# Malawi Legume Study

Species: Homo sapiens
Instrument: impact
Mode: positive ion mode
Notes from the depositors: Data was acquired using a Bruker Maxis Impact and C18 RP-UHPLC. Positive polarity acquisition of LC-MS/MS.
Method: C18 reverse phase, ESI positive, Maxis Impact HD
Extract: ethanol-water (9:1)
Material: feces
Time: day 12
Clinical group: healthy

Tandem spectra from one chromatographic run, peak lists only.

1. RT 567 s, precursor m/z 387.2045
x:80.9504 abundance:5, x:169.0344 abundance:23, x:177.1143 abundance:6, x:183.0962 abundance:6, x:184.8927 abundance:11, x:185.0158 abundance:6, x:195.0542 abundance:7, x:211.0553 abundance:7, x:216.9268 abundance:8, x:226.9498 abundance:6, x:231.1211 abundance:5, x:234.0256 abundance:6, x:237.9815 abundance:6, x:245.0756 abundance:6, x:253.1158 abundance:5, x:273.1304 abundance:6, x:341.2026 abundance:23, x:371.2202 abundance:6, x:385.1854 abundance:7, x:385.2224 abundance:16, x:385.2562 abundance:10, x:387.1995 abundance:100.

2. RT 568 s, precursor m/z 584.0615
x:157.1219 abundance:23, x:195.9688 abundance:22, x:201.1179 abundance:14, x:206.1398 abundance:14, x:213.9751 abundance:14, x:226.9558 abundance:28, x:260.9632 abundance:13, x:263.9657 abundance:22, x:307.9499 abundance:14, x:314.8803 abundance:15, x:317.8827 abundance:17, x:370.0226 abundance:13, x:399.9367 abundance:14, x:417.1310 abundance:16, x:494.8908 abundance:13, x:507.9094 abundance:14, x:518.8624 abundance:16, x:520.1058 abundance:14, x:535.2040 abundance:13, x:581.2941 abundance:19, x:582.3721 abundance:100, x:584.0666 abundance:57.

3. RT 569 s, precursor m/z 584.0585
x:87.9743 abundance:13, x:160.1390 abundance:12, x:195.9720 abundance:50, x:226.9496 abundance:25, x:235.9619 abundance:19, x:252.8830 abundance:15, x:263.9622 abundance:25, x:331.9420 abundance:25, x:368.9543 abundance:34, x:369.9344 abundance:12, x:374.2233 abundance:12, x:386.9650 abundance:15, x:399.9331 abundance:44, x:494.9258 abundance:16, x:513.9872 abundance:13, x:544.3456 abundance:16, x:559.8621 abundance:19, x:581.2687 abundance:18, x:581.3118 abundance:12, x:581.6791 abundance:14, x:582.3681 abundance:100, x:584.0555 abundance:58.

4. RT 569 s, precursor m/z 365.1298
x:90.9776 abundance:68, x:100.0631 abundance:15, x:152.0082 abundance:9, x:158.9651 abundance:80, x:172.1780 abundance:13, x:184.8875 abundance:21, x:192.1129 abundance:9, x:193.0786 abundance:13, x:224.0794 abundance:9, x:226.9167 abundance:13, x:226.9494 abundance:100, x:250.0765 abundance:11, x:252.8703 abundance:12, x:265.0813 abundance:9, x:295.8945 abundance:12, x:296.9796 abundance:12, x:299.1236 abundance:10, x:310.1218 abundance:11, x:318.0600 abundance:13, x:345.3523 abundance:15, x:363.1365 abundance:13, x:363.1772 abundance:15.

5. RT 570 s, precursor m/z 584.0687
x:81.0716 abundance:14, x:132.9877 abundance:13, x:195.9709 abundance:18, x:217.9575 abundance:20, x:261.1724 abundance:13, x:263.9731 abundance:21, x:270.0298 abundance:19, x:280.2718 abundance:18, x:317.8829 abundance:16, x:331.9453 abundance:20, x:337.1122 abundance:14, x:368.9572 abundance:25, x:399.9305 abundance:45, x:494.8920 abundance:19, x:494.9925 abundance:13, x:515.0673 abundance:13, x:517.2518 abundance:16, x:559.3774 abundance:15, x:559.8643 abundance:13, x:582.3650 abundance:55, x:582.4052 abundance:20, x:584.0613 abundance:100.

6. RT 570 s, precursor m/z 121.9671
x:83.0601 abundance:35, x:105.0676 abundance:10, x:121.9664 abundance:100.

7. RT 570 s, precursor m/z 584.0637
x:195.9710 abundance:66, x:203.9950 abundance:19, x:235.1577 abundance:19, x:235.9650 abundance:40, x:263.9584 abundance:22, x:295.9058 abundance:23, x:300.9525 abundance:22, x:317.8815 abundance:19, x:321.9165 abundance:48, x:330.3379 abundance:21, x:331.9492 abundance:45, x:386.9648 abundance:28, x:399.9290 abundance:32, x:420.2615 abundance:25, x:433.7817 abundance:20, x:444.9990 abundance:22, x:494.8984 abundance:23, x:581.2845 abundance:50, x:581.4120 abundance:27, x:582.2829 abundance:36, x:582.3607 abundance:100, x:584.0579 abundance:99.

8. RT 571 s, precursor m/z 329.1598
x:80.9464 abundance:5, x:90.9761 abundance:65, x:95.0880 abundance:5, x:105.0036 abundance:18, x:124.0875 abundance:6, x:135.0007 abundance:7, x:148.0096 abundance:10, x:149.0670 abundance:12, x:158.9668 abundance:15, x:167.0789 abundance:7, x:181.0818 abundance:6, x:191.0185 abundance:10, x:191.8964 abundance:12, x:197.0772 abundance:19, x:201.1135 abundance:7, x:225.1069 abundance:6, x:240.2692 abundance:10, x:261.1089 abundance:6, x:283.1516 abundance:9, x:284.1479 abundance:8, x:327.2165 abundance:13, x:329.1564 abundance:100.

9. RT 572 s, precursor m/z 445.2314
x:104.0126 abundance:5, x:107.9678 abundance:6, x:158.9700 abundance:6, x:162.9989 abundance:10, x:183.8969 abundance:5, x:195.1132 abundance:8, x:226.9494 abundance:14, x:233.0440 abundance:5, x:240.0895 abundance:5, x:263.9544 abundance:11, x:277.0735 abundance:5, x:295.8955 abundance:6, x:298.1425 abundance:5, x:308.1071 abundance:5, x:331.9510 abundance:10, x:333.9608 abundance:10, x:399.2532 abundance:8, x:442.2318 abundance:6, x:442.8315 abundance:5, x:443.2134 abundance:12, x:443.2638 abundance:16, x:443.3351 abundance:100.

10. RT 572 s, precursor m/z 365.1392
x:90.9779 abundance:23, x:105.0323 abundance:3, x:123.1186 abundance:2, x:125.0965 abundance:2, x:129.9896 abundance:5, x:137.0581 abundance:2, x:158.9648 abundance:21, x:162.9940 abundance:3, x:172.9829 abundance:3, x:178.0935 abundance:3, x:226.9527 abundance:37, x:227.9536 abundance:4, x:228.9515 abundance:4, x:237.0031 abundance:3, x:241.1190 abundance:4, x:251.0840 abundance:3, x:306.2478 abundance:3, x:317.0958 abundance:2, x:321.9099 abundance:3, x:363.1765 abundance:7, x:363.2363 abundance:3, x:365.1366 abundance:100.

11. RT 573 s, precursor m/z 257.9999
x:87.9774 abundance:4, x:90.9768 abundance:100, x:95.0867 abundance:5, x:96.0881 abundance:4, x:120.9911 abundance:5, x:135.0157 abundance:4, x:147.0135 abundance:17, x:148.0132 abundance:11, x:157.9903 abundance:4, x:173.1315 abundance:3, x:185.0890 abundance:3, x:188.9678 abundance:5, x:190.0194 abundance:20, x:190.1065 abundance:4, x:190.9399 abundance:4, x:191.0158 abundance:9, x:240.1573 abundance:4, x:242.1244 abundance:4, x:256.2982 abundance:3.

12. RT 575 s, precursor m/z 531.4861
x:81.0309 abundance:4, x:90.9769 abundance:16, x:135.1153 abundance:4, x:140.0823 abundance:4, x:158.9646 abundance:25, x:184.8927 abundance:7, x:204.1175 abundance:4, x:205.0835 abundance:4, x:226.8693 abundance:4, x:226.9532 abundance:63, x:236.0389 abundance:4, x:267.1312 abundance:4, x:286.9670 abundance:4, x:298.1483 abundance:5, x:321.1781 abundance:6, x:386.9510 abundance:4, x:397.1303 abundance:4, x:437.9444 abundance:4, x:509.9755 abundance:4, x:528.2679 abundance:5, x:529.3722 abundance:8, x:531.4859 abundance:100.

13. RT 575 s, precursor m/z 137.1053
x:95.0629 abundance:6, x:108.0677 abundance:8, x:119.0582 abundance:6, x:122.0829 abundance:12, x:137.1062 abundance:100.

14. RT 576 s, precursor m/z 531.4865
x:80.9493 abundance:1, x:90.9760 abundance:4, x:147.0169 abundance:1, x:158.9648 abundance:5, x:159.9705 abundance:2, x:183.0699 abundance:2, x:184.8931 abundance:3, x:190.0220 abundance:1, x:195.9700 abundance:3, x:200.9525 abundance:1, x:216.9200 abundance:1, x:226.9530 abundance:11, x:228.9688 abundance:2, x:256.9673 abundance:2, x:267.9025 abundance:1, x:293.9227 abundance:1, x:337.1039 abundance:2, x:368.9738 abundance:2, x:369.9289 abundance:1, x:436.9303 abundance:2, x:529.3538 abundance:3, x:531.4872 abundance:100.

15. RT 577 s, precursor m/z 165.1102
x:83.0593 abundance:3, x:84.0459 abundance:7, x:107.0574 abundance:5, x:124.0867 abundance:100, x:125.0714 abundance:7, x:132.0706 abundance:5, x:148.0886 abundance:8, x:149.0707 abundance:8, x:165.1118 abundance:32.

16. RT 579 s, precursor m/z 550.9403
x:80.9488 abundance:38, x:85.0997 abundance:26, x:87.0431 abundance:27, x:90.9807 abundance:32, x:158.9709 abundance:27, x:216.9276 abundance:100, x:233.1041 abundance:25, x:258.1709 abundance:32, x:276.9362 abundance:23, x:278.9850 abundance:25, x:286.1368 abundance:25, x:295.6776 abundance:29, x:298.3499 abundance:38, x:347.2198 abundance:34, x:379.9027 abundance:25, x:401.2841 abundance:25, x:407.3669 abundance:25, x:413.8275 abundance:25, x:530.8780 abundance:25, x:548.2820 abundance:26, x:548.3753 abundance:30, x:549.3649 abundance:43.

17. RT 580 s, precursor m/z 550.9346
x:90.9780 abundance:94, x:104.0110 abundance:49, x:132.9859 abundance:47, x:148.0080 abundance:49, x:170.0340 abundance:51, x:176.0367 abundance:60, x:200.1091 abundance:47, x:213.1320 abundance:59, x:216.1136 abundance:62, x:243.9455 abundance:85, x:252.9610 abundance:49, x:268.3034 abundance:47, x:298.3462 abundance:89, x:311.9349 abundance:47, x:335.1955 abundance:49, x:359.2367 abundance:60, x:368.9686 abundance:74, x:423.1964 abundance:57, x:438.0090 abundance:47, x:486.3159 abundance:66, x:504.8458 abundance:59, x:549.3273 abundance:100.

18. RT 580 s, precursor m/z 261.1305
x:90.9725 abundance:12, x:98.0564 abundance:5, x:99.1083 abundance:8, x:103.9849 abundance:5, x:105.0045 abundance:5, x:126.0293 abundance:18, x:138.1034 abundance:14, x:158.9638 abundance:4, x:173.0578 abundance:4, x:191.0171 abundance:5, x:201.1414 abundance:4, x:215.0596 abundance:4, x:219.1250 abundance:7, x:235.9639 abundance:3, x:237.0856 abundance:6, x:257.9238 abundance:4, x:261.1299 abundance:100.

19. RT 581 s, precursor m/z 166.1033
x:84.0434 abundance:7, x:107.0519 abundance:4, x:124.0871 abundance:100, x:125.0902 abundance:8, x:147.1023 abundance:4, x:148.0859 abundance:5, x:149.0820 abundance:3.

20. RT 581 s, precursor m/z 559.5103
x:87.0455 abundance:7, x:87.9802 abundance:7, x:90.9760 abundance:19, x:101.0734 abundance:12, x:158.9679 abundance:8, x:170.0286 abundance:7, x:195.9670 abundance:9, x:201.9038 abundance:6, x:226.9514 abundance:18, x:241.8599 abundance:6, x:261.1680 abundance:7, x:283.2646 abundance:6, x:297.9490 abundance:7, x:365.2857 abundance:8, x:457.2779 abundance:11, x:515.3251 abundance:14, x:517.3560 abundance:8, x:541.0983 abundance:8, x:556.3641 abundance:8, x:557.3109 abundance:13, x:557.4452 abundance:12, x:559.5173 abundance:100.

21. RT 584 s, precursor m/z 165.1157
x:83.0603 abundance:6, x:107.0621 abundance:3, x:108.0064 abundance:5, x:124.0872 abundance:100, x:125.0868 abundance:7, x:148.0843 abundance:11, x:149.0932 abundance:3, x:165.1129 abundance:53.

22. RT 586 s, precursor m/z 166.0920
x:84.0437 abundance:7, x:124.0869 abundance:100, x:125.0874 abundance:13, x:148.0878 abundance:5.

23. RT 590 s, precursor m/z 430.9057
x:90.9767 abundance:27, x:148.0656 abundance:6, x:158.9640 abundance:17, x:170.0211 abundance:7, x:190.0177 abundance:6, x:193.0484 abundance:9, x:194.0863 abundance:6, x:216.9247 abundance:6, x:226.9530 abundance:100, x:227.9462 abundance:6, x:234.0289 abundance:7, x:254.1474 abundance:6, x:285.0702 abundance:7, x:313.1994 abundance:7, x:318.8605 abundance:8, x:346.9355 abundance:8, x:365.1394 abundance:7, x:427.3281 abundance:9, x:428.3036 abundance:27, x:429.0645 abundance:7, x:429.2454 abundance:8, x:429.2832 abundance:49.

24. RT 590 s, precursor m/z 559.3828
x:85.0667 abundance:8, x:87.0446 abundance:7, x:90.9770 abundance:10, x:145.0881 abundance:7, x:162.9985 abundance:6, x:195.1033 abundance:7, x:195.9697 abundance:7, x:212.0968 abundance:7, x:226.9563 abundance:10, x:238.1147 abundance:7, x:243.9258 abundance:8, x:251.2039 abundance:6, x:284.9271 abundance:9, x:293.1772 abundance:7, x:352.9011 abundance:15, x:423.8613 abundance:8, x:457.2715 abundance:10, x:458.2752 abundance:10, x:495.2269 abundance:9, x:515.3279 abundance:16, x:516.3249 abundance:12, x:559.3771 abundance:100.

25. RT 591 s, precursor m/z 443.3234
x:81.0338 abundance:49, x:84.0909 abundance:39, x:88.0190 abundance:35, x:90.9759 abundance:46, x:123.0424 abundance:40, x:130.0560 abundance:46, x:147.0120 abundance:50, x:152.9694 abundance:51, x:156.0196 abundance:40, x:170.0296 abundance:53, x:173.9831 abundance:36, x:197.0765 abundance:46, x:199.0958 abundance:36, x:241.0084 abundance:42, x:242.9297 abundance:42, x:305.0946 abundance:37, x:331.9538 abundance:76, x:333.3435 abundance:36, x:400.2330 abundance:36, x:441.2180 abundance:100, x:441.2837 abundance:54, x:441.3222 abundance:47.

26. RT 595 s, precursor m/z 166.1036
x:82.0592 abundance:4, x:98.0716 abundance:3, x:124.0878 abundance:100, x:125.0672 abundance:9, x:125.0886 abundance:5, x:140.0814 abundance:3, x:148.0868 abundance:4.

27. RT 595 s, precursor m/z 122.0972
x:98.9541 abundance:6, x:122.0961 abundance:100.

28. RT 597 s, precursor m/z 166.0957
x:84.0420 abundance:2, x:124.0613 abundance:2, x:124.0873 abundance:75, x:125.0773 abundance:9, x:166.0979 abundance:100.

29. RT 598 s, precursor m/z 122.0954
x:83.0590 abundance:6, x:122.0980 abundance:100.

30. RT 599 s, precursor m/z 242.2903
x:77.9679 abundance:47, x:85.1021 abundance:49, x:90.9760 abundance:83, x:106.9517 abundance:36, x:107.9633 abundance:81, x:113.1312 abundance:49, x:152.9664 abundance:100, x:167.0748 abundance:59, x:175.0356 abundance:38, x:176.0314 abundance:59, x:195.9738 abundance:89, x:200.9736 abundance:40, x:202.1094 abundance:60, x:213.9742 abundance:38.

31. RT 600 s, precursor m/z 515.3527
x:87.9754 abundance:6, x:101.0510 abundance:7, x:133.0849 abundance:6, x:148.0174 abundance:8, x:169.9648 abundance:6, x:170.0260 abundance:8, x:233.0252 abundance:6, x:237.1038 abundance:5, x:255.1216 abundance:8, x:259.0054 abundance:6, x:263.9539 abundance:17, x:264.0034 abundance:7, x:296.9954 abundance:6, x:302.9714 abundance:7, x:331.9427 abundance:9, x:343.1941 abundance:6, x:377.0220 abundance:6, x:420.9510 abundance:5, x:477.0553 abundance:7, x:499.3150 abundance:8, x:512.4028 abundance:9, x:515.3547 abundance:100.

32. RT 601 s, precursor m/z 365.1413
x:77.0981 abundance:10, x:90.9756 abundance:54, x:117.0668 abundance:7, x:131.0817 abundance:6, x:157.1123 abundance:7, x:158.9642 abundance:100, x:166.0399 abundance:7, x:226.9548 abundance:80, x:227.0095 abundance:6, x:227.9791 abundance:7, x:228.9754 abundance:6, x:229.0060 abundance:6, x:229.1098 abundance:7, x:236.1322 abundance:6, x:243.1029 abundance:7, x:278.9908 abundance:7, x:286.1197 abundance:6, x:307.1560 abundance:10, x:321.9030 abundance:8, x:350.1382 abundance:7, x:363.1795 abundance:13, x:363.2499 abundance:14.

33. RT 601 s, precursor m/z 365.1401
x:82.9429 abundance:11, x:83.0488 abundance:13, x:90.9764 abundance:80, x:149.0945 abundance:14, x:158.9644 abundance:89, x:162.9939 abundance:16, x:184.8872 abundance:10, x:208.0836 abundance:11, x:226.8962 abundance:11, x:226.9539 abundance:100, x:233.0268 abundance:15, x:240.9676 abundance:11, x:244.1236 abundance:13, x:269.1341 abundance:14, x:297.1298 abundance:13, x:304.2605 abundance:17, x:307.1476 abundance:10, x:321.9147 abundance:18, x:322.0733 abundance:16, x:347.1891 abundance:11, x:363.2201 abundance:14, x:363.2597 abundance:17.

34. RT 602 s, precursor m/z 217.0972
x:80.9465 abundance:100, x:82.9438 abundance:28, x:90.9768 abundance:43, x:95.0537 abundance:12, x:134.0428 abundance:13, x:173.9852 abundance:12, x:175.0999 abundance:11, x:176.1281 abundance:29, x:191.0814 abundance:23, x:199.1283 abundance:17, x:215.1043 abundance:13.

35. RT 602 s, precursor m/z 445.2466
x:90.9758 abundance:10, x:147.0014 abundance:5, x:158.9647 abundance:10, x:226.9474 abundance:7, x:234.0226 abundance:7, x:235.1350 abundance:5, x:243.9400 abundance:6, x:246.9532 abundance:7, x:263.9705 abundance:6, x:277.1420 abundance:5, x:311.9289 abundance:5, x:331.9441 abundance:21, x:334.2303 abundance:5, x:337.1117 abundance:6, x:379.9511 abundance:6, x:399.2375 abundance:6, x:442.7343 abundance:5, x:443.2009 abundance:9, x:443.2283 abundance:10, x:443.2715 abundance:7, x:443.3286 abundance:54, x:445.2423 abundance:100.

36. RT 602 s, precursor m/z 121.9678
x:82.0665 abundance:7, x:96.1131 abundance:6, x:98.9472 abundance:7, x:105.0680 abundance:7, x:121.9657 abundance:100.

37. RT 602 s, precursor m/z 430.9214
x:90.9750 abundance:16, x:91.9802 abundance:5, x:100.0911 abundance:6, x:158.9648 abundance:20, x:166.0912 abundance:4, x:183.0683 abundance:4, x:183.0863 abundance:4, x:184.8868 abundance:4, x:191.0146 abundance:4, x:213.9180 abundance:6, x:218.0791 abundance:4, x:226.9032 abundance:4, x:226.9521 abundance:100, x:240.9721 abundance:5, x:263.9527 abundance:6, x:298.3564 abundance:4, x:311.2860 abundance:5, x:362.9257 abundance:7, x:411.2345 abundance:4, x:428.3112 abundance:15, x:429.2339 abundance:11, x:429.2852 abundance:47.

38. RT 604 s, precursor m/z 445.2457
x:101.0708 abundance:10, x:152.9680 abundance:8, x:161.0536 abundance:9, x:164.0052 abundance:10, x:170.9640 abundance:11, x:172.9819 abundance:9, x:178.0954 abundance:10, x:213.9713 abundance:10, x:225.1156 abundance:8, x:234.0153 abundance:17, x:252.8767 abundance:10, x:255.1161 abundance:14, x:263.9588 abundance:54, x:318.0256 abundance:14, x:331.9483 abundance:19, x:378.9913 abundance:13, x:399.2336 abundance:24, x:400.2556 abundance:13, x:401.0723 abundance:9, x:443.2190 abundance:19, x:443.3013 abundance:49, x:443.3317 abundance:100.

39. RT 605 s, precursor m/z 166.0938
x:83.0594 abundance:3, x:124.0874 abundance:100, x:125.0713 abundance:8, x:148.0867 abundance:7, x:149.0814 abundance:6.

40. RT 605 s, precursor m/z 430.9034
x:90.9764 abundance:12, x:101.1151 abundance:7, x:126.0153 abundance:9, x:158.9662 abundance:44, x:194.1154 abundance:9, x:226.9527 abundance:100, x:228.9580 abundance:9, x:233.0370 abundance:8, x:258.0080 abundance:10, x:261.0659 abundance:11, x:265.9589 abundance:9, x:295.9536 abundance:10, x:317.8846 abundance:8, x:318.9082 abundance:9, x:361.0008 abundance:7, x:362.9195 abundance:10, x:428.0497 abundance:10, x:428.3015 abundance:18, x:428.7491 abundance:11, x:429.2167 abundance:13, x:429.2777 abundance:68, x:429.3163 abundance:20.

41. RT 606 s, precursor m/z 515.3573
x:123.0416 abundance:6, x:138.0632 abundance:6, x:149.0582 abundance:8, x:158.9601 abundance:5, x:167.9957 abundance:6, x:195.0965 abundance:6, x:195.9702 abundance:18, x:200.9468 abundance:6, x:223.9597 abundance:6, x:243.9422 abundance:7, x:253.9105 abundance:6, x:263.9575 abundance:17, x:308.9532 abundance:6, x:331.9591 abundance:9, x:381.1596 abundance:7, x:387.1424 abundance:7, x:394.2242 abundance:6, x:469.3183 abundance:9, x:476.9585 abundance:6, x:512.3741 abundance:8, x:513.2340 abundance:11, x:515.3557 abundance:100.

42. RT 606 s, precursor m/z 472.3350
x:134.9976 abundance:28, x:148.0134 abundance:54, x:191.0059 abundance:32, x:206.9013 abundance:23, x:223.1297 abundance:25, x:231.0560 abundance:21, x:234.0202 abundance:51, x:251.0911 abundance:21, x:270.9860 abundance:35, x:292.0224 abundance:25, x:293.0598 abundance:28, x:295.9048 abundance:23, x:319.1581 abundance:21, x:358.6735 abundance:34, x:359.0523 abundance:23, x:362.0432 abundance:31, x:380.9030 abundance:31, x:390.2649 abundance:22, x:403.2565 abundance:33, x:469.2953 abundance:46, x:469.3952 abundance:29, x:472.3309 abundance:100.

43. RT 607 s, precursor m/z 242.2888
x:85.1003 abundance:100, x:90.9780 abundance:24, x:107.9672 abundance:62, x:155.1083 abundance:24, x:158.9732 abundance:45, x:160.0849 abundance:37, x:172.9802 abundance:38, x:173.9881 abundance:76, x:175.9525 abundance:30, x:184.9873 abundance:25, x:189.1311 abundance:28, x:209.0905 abundance:37, x:213.9812 abundance:86.

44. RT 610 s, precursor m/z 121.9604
x:81.0686 abundance:77, x:82.0639 abundance:100.

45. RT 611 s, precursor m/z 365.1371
x:90.9772 abundance:45, x:107.0098 abundance:3, x:137.0584 abundance:4, x:158.9635 abundance:28, x:159.9749 abundance:5, x:160.9717 abundance:3, x:161.0802 abundance:3, x:162.9998 abundance:10, x:177.0701 abundance:5, x:189.1150 abundance:4, x:205.0885 abundance:8, x:213.1384 abundance:4, x:213.9910 abundance:5, x:226.9514 abundance:37, x:230.0102 abundance:4, x:236.9979 abundance:5, x:275.1037 abundance:5, x:295.0790 abundance:4, x:306.1281 abundance:5, x:323.9270 abundance:4, x:363.2166 abundance:6, x:365.1375 abundance:100.

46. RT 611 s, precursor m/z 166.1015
x:124.0871 abundance:55, x:125.0784 abundance:7, x:125.0891 abundance:10, x:148.0880 abundance:4, x:166.0990 abundance:100.

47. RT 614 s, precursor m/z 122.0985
x:83.0627 abundance:7, x:122.0968 abundance:100.

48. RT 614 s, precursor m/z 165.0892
x:84.0399 abundance:4, x:123.0904 abundance:7, x:124.0872 abundance:100, x:125.0745 abundance:6, x:148.0890 abundance:5.

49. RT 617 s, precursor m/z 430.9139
x:90.9748 abundance:32, x:123.0400 abundance:4, x:158.9626 abundance:21, x:195.9543 abundance:5, x:197.0793 abundance:4, x:211.9540 abundance:4, x:226.9517 abundance:100, x:227.9574 abundance:4, x:241.0382 abundance:5, x:261.0766 abundance:5, x:276.9778 abundance:4, x:306.0010 abundance:5, x:312.9863 abundance:5, x:315.9618 abundance:4, x:338.9502 abundance:4, x:360.9786 abundance:4, x:361.2009 abundance:7, x:396.2106 abundance:4, x:428.3076 abundance:23, x:429.1367 abundance:5, x:429.2341 abundance:7, x:429.2787 abundance:25.

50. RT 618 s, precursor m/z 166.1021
x:124.0881 abundance:100, x:125.0696 abundance:8, x:148.0852 abundance:5.

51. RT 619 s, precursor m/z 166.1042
x:83.0601 abundance:3, x:84.0423 abundance:4, x:124.0873 abundance:100, x:125.0725 abundance:10, x:125.0895 abundance:15, x:148.0876 abundance:4, x:151.0128 abundance:4.

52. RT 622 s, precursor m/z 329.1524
x:83.0596 abundance:19, x:89.0574 abundance:20, x:90.9769 abundance:100, x:158.9631 abundance:45, x:159.9688 abundance:21, x:165.1152 abundance:47, x:166.0638 abundance:20, x:166.0963 abundance:16, x:172.0471 abundance:23, x:183.0611 abundance:24, x:184.9852 abundance:37, x:190.0860 abundance:21, x:197.0813 abundance:32, x:198.0671 abundance:19, x:201.0242 abundance:21, x:207.0823 abundance:20, x:213.9529 abundance:19, x:213.9762 abundance:17, x:242.1134 abundance:21, x:255.0902 abundance:20, x:271.1686 abundance:19, x:283.1598 abundance:40.

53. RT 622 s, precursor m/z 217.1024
x:80.9459 abundance:12, x:82.9462 abundance:6, x:90.9774 abundance:13, x:146.0891 abundance:3, x:149.1089 abundance:3, x:150.1009 abundance:4, x:170.1135 abundance:2, x:173.0632 abundance:4, x:176.1188 abundance:2, x:199.0890 abundance:6, x:215.1379 abundance:4, x:217.1060 abundance:100.

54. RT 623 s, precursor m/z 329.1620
x:83.0871 abundance:5, x:90.9747 abundance:19, x:91.9784 abundance:6, x:95.0453 abundance:10, x:105.0062 abundance:5, x:119.0808 abundance:5, x:146.9920 abundance:4, x:148.0099 abundance:9, x:158.9670 abundance:12, x:172.0365 abundance:4, x:181.0871 abundance:4, x:190.9044 abundance:4, x:191.8891 abundance:6, x:207.1264 abundance:15, x:219.1281 abundance:5, x:226.1429 abundance:4, x:234.9008 abundance:5, x:235.9658 abundance:4, x:259.0595 abundance:4, x:283.1641 abundance:6, x:327.3906 abundance:10, x:329.1590 abundance:100.

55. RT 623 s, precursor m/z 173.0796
x:87.9771 abundance:7, x:130.0602 abundance:16, x:173.0784 abundance:100.

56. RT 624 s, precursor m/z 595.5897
x:158.9614 abundance:11, x:170.0315 abundance:14, x:195.9712 abundance:25, x:200.0764 abundance:10, x:213.9843 abundance:10, x:226.9463 abundance:29, x:235.9631 abundance:27, x:263.9573 abundance:9, x:300.9525 abundance:31, x:309.3270 abundance:11, x:311.3172 abundance:10, x:331.9478 abundance:17, x:362.9192 abundance:11, x:368.9488 abundance:48, x:369.9482 abundance:18, x:395.1031 abundance:9, x:408.9373 abundance:12, x:436.9386 abundance:10, x:483.2333 abundance:9, x:504.9233 abundance:100, x:505.9316 abundance:13, x:593.7166 abundance:9.

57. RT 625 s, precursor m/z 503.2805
x:148.0180 abundance:7, x:164.0005 abundance:8, x:169.0300 abundance:6, x:169.0664 abundance:7, x:189.1113 abundance:7, x:206.9924 abundance:6, x:253.1166 abundance:9, x:256.0778 abundance:6, x:298.9672 abundance:12, x:307.0497 abundance:7, x:324.0116 abundance:9, x:362.9152 abundance:7, x:399.2334 abundance:8, x:415.2217 abundance:6, x:437.1959 abundance:6, x:457.2704 abundance:16, x:458.2710 abundance:12, x:459.3130 abundance:6, x:460.3945 abundance:9, x:500.3051 abundance:8, x:501.4451 abundance:10, x:503.2841 abundance:100.

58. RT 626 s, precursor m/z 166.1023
x:83.0613 abundance:3, x:107.0594 abundance:3, x:124.0865 abundance:100, x:125.0777 abundance:14, x:148.0842 abundance:6, x:149.0843 abundance:3.

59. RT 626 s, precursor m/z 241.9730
x:90.9697 abundance:31, x:107.9627 abundance:35, x:113.1326 abundance:37, x:117.9720 abundance:36, x:136.0001 abundance:29, x:149.0843 abundance:31, x:151.9815 abundance:22, x:186.0690 abundance:23, x:195.9729 abundance:100, x:201.1075 abundance:23, x:202.9082 abundance:37, x:213.9846 abundance:25.

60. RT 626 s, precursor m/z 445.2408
x:90.9743 abundance:6, x:101.0472 abundance:4, x:165.0144 abundance:5, x:170.0293 abundance:4, x:172.9761 abundance:4, x:179.0598 abundance:5, x:183.0665 abundance:6, x:190.9497 abundance:4, x:232.2089 abundance:4, x:233.0311 abundance:6, x:240.8830 abundance:4, x:331.9505 abundance:9, x:377.1011 abundance:6, x:377.2303 abundance:5, x:399.2377 abundance:13, x:400.2448 abundance:6, x:416.5119 abundance:6, x:424.9548 abundance:5, x:443.2561 abundance:10, x:443.2937 abundance:11, x:443.3303 abundance:51, x:445.2388 abundance:100.
